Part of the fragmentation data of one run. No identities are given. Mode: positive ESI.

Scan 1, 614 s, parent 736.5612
436.2907 = 1%
454.3032 = 3%
455.3113 = 1%
476.2815 = 1%
477.2891 = 1%
661.5338 = 3%
662.5261 = 1%
718.5440 = 1%
719.5512 = 1%
732.5245 = 1%
733.5314 = 7%
734.5371 = 2%
736.5624 = 100%

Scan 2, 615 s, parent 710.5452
76.0429 = 2%
121.1028 = 2%
135.1198 = 2%
147.1194 = 4%
149.1343 = 4%
158.0831 = 7%
161.1347 = 2%
175.1507 = 3%
203.1466 = 4%
211.1523 = 6%
215.1831 = 9%
225.1683 = 5%
229.1638 = 7%
229.2000 = 5%
243.1761 = 4%
243.2150 = 3%
252.1659 = 2%
257.1931 = 2%
266.1792 = 2%
278.1835 = 3%
292.1983 = 2%
297.2601 = 3%
304.1948 = 3%
306.2113 = 2%
311.2771 = 2%
318.2141 = 2%
321.2658 = 8%
322.2657 = 3%
332.2248 = 2%
339.2747 = 26%
340.2794 = 4%
414.3072 = 74%
415.3102 = 10%
454.3021 = 4%
636.5229 = 2%
710.5461 = 100%

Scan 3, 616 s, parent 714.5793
107.0862 = 3%
121.1021 = 4%
135.1185 = 6%
147.1194 = 5%
149.1347 = 6%
158.0832 = 11%
161.1337 = 5%
163.1526 = 3%
175.1508 = 4%
177.1296 = 3%
187.1504 = 4%
189.1660 = 4%
201.1662 = 7%
211.1513 = 6%
215.1823 = 13%
225.1676 = 3%
229.1651 = 6%
229.1979 = 4%
231.1790 = 3%
243.1804 = 5%
243.2117 = 3%
252.1631 = 3%
292.1955 = 3%
304.1955 = 6%
306.2095 = 5%
318.2122 = 5%
321.2623 = 12%
322.2647 = 5%
332.2264 = 4%
339.2752 = 36%
340.2762 = 7%
414.3069 = 100%
415.3117 = 33%
416.3163 = 5%
711.5479 = 25%
712.5514 = 8%

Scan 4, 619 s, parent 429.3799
121.0670 = 3%
136.0866 = 4%
137.0990 = 6%
149.0984 = 10%
153.0950 = 2%
159.1209 = 3%
163.1143 = 6%
164.0862 = 17%
165.0929 = 100%
166.0951 = 9%
175.1140 = 3%
177.0934 = 8%
179.1075 = 2%
187.1134 = 2%
191.1108 = 4%
205.1273 = 12%
219.1427 = 4%
261.1901 = 2%
427.3089 = 4%
429.3799 = 7%

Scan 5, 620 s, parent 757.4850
419.2651 = 3%
476.2852 = 3%
481.3752 = 1%
592.5369 = 1%
677.5294 = 2%
699.5067 = 29%
700.5087 = 13%
701.5048 = 2%
702.5242 = 1%
754.4951 = 5%
754.9862 = 9%
755.4850 = 1%
755.5807 = 2%
757.4821 = 100%

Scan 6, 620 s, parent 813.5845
264.2703 = 2%
283.2678 = 5%
534.2740 = 26%
535.1979 = 2%
535.2802 = 80%
536.2861 = 33%
537.2838 = 4%
677.5224 = 3%
678.5264 = 2%
699.5060 = 8%
700.5134 = 4%
757.4824 = 3%
758.5493 = 4%
813.5803 = 100%

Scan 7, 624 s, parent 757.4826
419.2593 = 3%
476.2854 = 3%
486.2739 = 1%
592.5402 = 2%
637.4867 = 5%
638.4891 = 4%
699.5104 = 7%
700.5089 = 6%
701.5253 = 3%
725.5195 = 2%
754.5686 = 2%
755.0258 = 2%
755.5120 = 3%
757.4843 = 100%

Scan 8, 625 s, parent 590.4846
282.2898 = 4%
587.4717 = 5%
587.5581 = 32%
588.3594 = 5%
588.4510 = 5%
588.5016 = 5%
588.5652 = 18%
590.4840 = 100%

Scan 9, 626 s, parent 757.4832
327.2344 = 2%
419.2614 = 14%
420.2677 = 1%
474.2754 = 2%
590.5065 = 4%
592.5316 = 2%
699.5087 = 5%
700.5128 = 5%
701.5215 = 6%
754.5389 = 2%
755.5942 = 2%
755.7202 = 1%
757.4839 = 100%

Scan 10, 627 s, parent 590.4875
264.2721 = 7%
348.2598 = 12%
349.2673 = 3%
587.5610 = 16%
588.3566 = 4%
588.5630 = 8%
590.4872 = 100%

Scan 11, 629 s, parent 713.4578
145.1048 = 2%
147.1197 = 1%
215.1804 = 1%
309.2625 = 4%
319.2384 = 1%
337.2612 = 3%
338.2624 = 1%
355.2699 = 6%
357.2873 = 3%
412.2965 = 1%
413.2062 = 1%
419.2687 = 1%
430.3060 = 2%
431.1914 = 1%
431.3017 = 1%
673.4896 = 4%
674.4890 = 6%
675.4943 = 3%
711.1509 = 2%
711.2156 = 1%
711.4748 = 1%
713.4570 = 100%

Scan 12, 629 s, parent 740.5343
80.9498 = 1%
327.2331 = 3%
397.2769 = 3%
419.2612 = 34%
420.2666 = 10%
421.2625 = 2%
460.2890 = 19%
461.2932 = 3%
462.3007 = 1%
669.4254 = 2%
670.4411 = 1%
673.4865 = 3%
679.5398 = 10%
680.5472 = 4%
681.5391 = 2%
699.5065 = 8%
700.5131 = 5%
701.5195 = 25%
702.5273 = 10%
703.5219 = 2%
720.5588 = 2%
721.5721 = 1%
736.5634 = 1%
737.5643 = 13%
738.5672 = 9%
740.5327 = 100%

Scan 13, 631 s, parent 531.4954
209.1192 = 4%
277.2259 = 5%
531.4944 = 100%

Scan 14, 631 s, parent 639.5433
135.1149 = 9%
145.1039 = 11%
243.2091 = 13%
247.1703 = 12%
249.1929 = 10%
275.2058 = 11%
283.2688 = 44%
285.0145 = 12%
325.2161 = 11%
355.2688 = 12%
357.2854 = 100%
358.2917 = 39%
583.4836 = 15%
605.4629 = 35%
606.4652 = 10%
637.4518 = 11%

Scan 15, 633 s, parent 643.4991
237.0846 = 7%
358.2858 = 5%
605.4742 = 7%
641.3735 = 10%
641.5420 = 13%
643.5012 = 100%

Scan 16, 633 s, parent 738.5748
80.9491 = 7%
277.2259 = 3%
419.2574 = 14%
436.2879 = 19%
437.2776 = 3%
460.2907 = 4%
676.4976 = 4%
677.5222 = 5%
678.5245 = 3%
679.5424 = 8%
699.5066 = 33%
700.5085 = 12%
701.5203 = 24%
702.5316 = 6%
720.5739 = 20%
721.5716 = 17%
722.5750 = 6%
735.4952 = 7%
735.6239 = 3%
736.4987 = 3%
736.5553 = 14%
738.5751 = 100%

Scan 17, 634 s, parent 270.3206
184.2094 = 4%
186.2242 = 32%
254.2508 = 5%
270.3194 = 100%

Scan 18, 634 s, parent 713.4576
337.2531 = 1%
676.5104 = 1%
711.1571 = 1%
711.4476 = 1%
713.4564 = 100%

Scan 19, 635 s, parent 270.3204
186.2242 = 40%
187.2286 = 9%
254.2525 = 16%
268.2122 = 5%
270.3195 = 100%

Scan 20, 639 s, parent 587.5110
135.1179 = 9%
280.3064 = 9%
298.3114 = 16%
305.2505 = 13%
361.2424 = 6%
548.5447 = 11%
558.0410 = 5%
566.5624 = 26%
567.5526 = 7%
584.3862 = 15%
585.3856 = 6%
585.4669 = 5%
587.5111 = 100%

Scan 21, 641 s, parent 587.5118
80.9492 = 4%
226.9552 = 5%
281.2990 = 3%
298.3181 = 5%
305.2518 = 8%
306.2520 = 4%
308.2973 = 3%
548.5406 = 6%
566.5687 = 10%
567.5673 = 4%
584.3884 = 6%
587.5109 = 100%

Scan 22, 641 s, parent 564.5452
252.2762 = 14%
262.2556 = 2%
264.2732 = 100%
265.2749 = 23%
266.2764 = 3%
282.2845 = 20%
283.2879 = 5%
310.3221 = 3%
546.5373 = 6%
547.5361 = 2%
561.5271 = 3%
562.5211 = 3%

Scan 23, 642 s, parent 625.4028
393.9785 = 3%
413.9806 = 2%
476.0023 = 3%
478.0000 = 4%
540.0159 = 13%
541.0173 = 2%
558.0262 = 4%
622.0397 = 100%
623.0431 = 24%
625.4039 = 82%

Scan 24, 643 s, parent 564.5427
226.9495 = 5%
247.2459 = 4%
252.2702 = 19%
264.2726 = 100%
265.2761 = 24%
282.2841 = 32%
310.3168 = 12%
548.5420 = 5%

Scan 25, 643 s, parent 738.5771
454.3023 = 6%
455.2955 = 3%
669.4233 = 4%
687.1425 = 3%
735.5119 = 6%
735.8510 = 8%
736.1803 = 4%
736.5566 = 5%
738.5779 = 100%

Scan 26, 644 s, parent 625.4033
393.9793 = 3%
455.9943 = 2%
476.0010 = 3%
477.9925 = 5%
540.0141 = 12%
541.0233 = 2%
558.0313 = 3%
622.0400 = 100%
623.0422 = 27%
625.4026 = 100%

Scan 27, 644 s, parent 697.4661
80.9486 = 20%
82.9451 = 10%
135.1172 = 6%
173.0220 = 11%
215.1830 = 10%
337.2777 = 5%
544.5214 = 6%
562.5305 = 7%
629.4514 = 5%
639.5074 = 100%
640.5134 = 39%
641.5070 = 11%
694.5572 = 27%
695.5557 = 11%

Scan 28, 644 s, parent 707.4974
89.0608 = 4%
133.0880 = 8%
233.1935 = 4%
357.0810 = 3%
625.4054 = 4%
639.4393 = 3%
639.5078 = 100%
640.5134 = 37%
641.5110 = 9%
686.8243 = 3%

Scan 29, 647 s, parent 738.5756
80.9499 = 4%
317.2114 = 2%
419.2598 = 5%
420.2567 = 2%
436.2907 = 2%
454.3013 = 3%
663.5483 = 2%
669.4267 = 3%
675.5030 = 6%
676.5137 = 3%
679.5405 = 9%
680.5317 = 3%
701.4125 = 1%
701.5221 = 37%
702.4579 = 1%
702.5215 = 16%
703.5251 = 5%
720.5708 = 1%
721.5573 = 1%
735.8355 = 2%
736.1805 = 2%
736.7468 = 1%
738.5777 = 100%

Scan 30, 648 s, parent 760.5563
419.2542 = 3%
476.2882 = 5%
639.5081 = 2%
679.5393 = 2%
701.5189 = 33%
702.5240 = 25%
703.5317 = 5%
757.4848 = 100%
758.4875 = 43%
760.5608 = 51%

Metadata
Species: Homo sapiens
Mass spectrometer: maXis
Study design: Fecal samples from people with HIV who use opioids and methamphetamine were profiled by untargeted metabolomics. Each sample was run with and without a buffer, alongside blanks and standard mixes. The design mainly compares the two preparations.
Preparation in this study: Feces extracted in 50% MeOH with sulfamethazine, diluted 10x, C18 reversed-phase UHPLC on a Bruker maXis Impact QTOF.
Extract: 50% methanol
Treatment: with buffer
Material: feces
Clinical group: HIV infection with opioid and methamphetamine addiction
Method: C18 RP-UHPLC, Bruker maXis Impact
Project: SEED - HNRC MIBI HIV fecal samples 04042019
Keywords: CMI, SEED, HIV, fecal, Human
Accession: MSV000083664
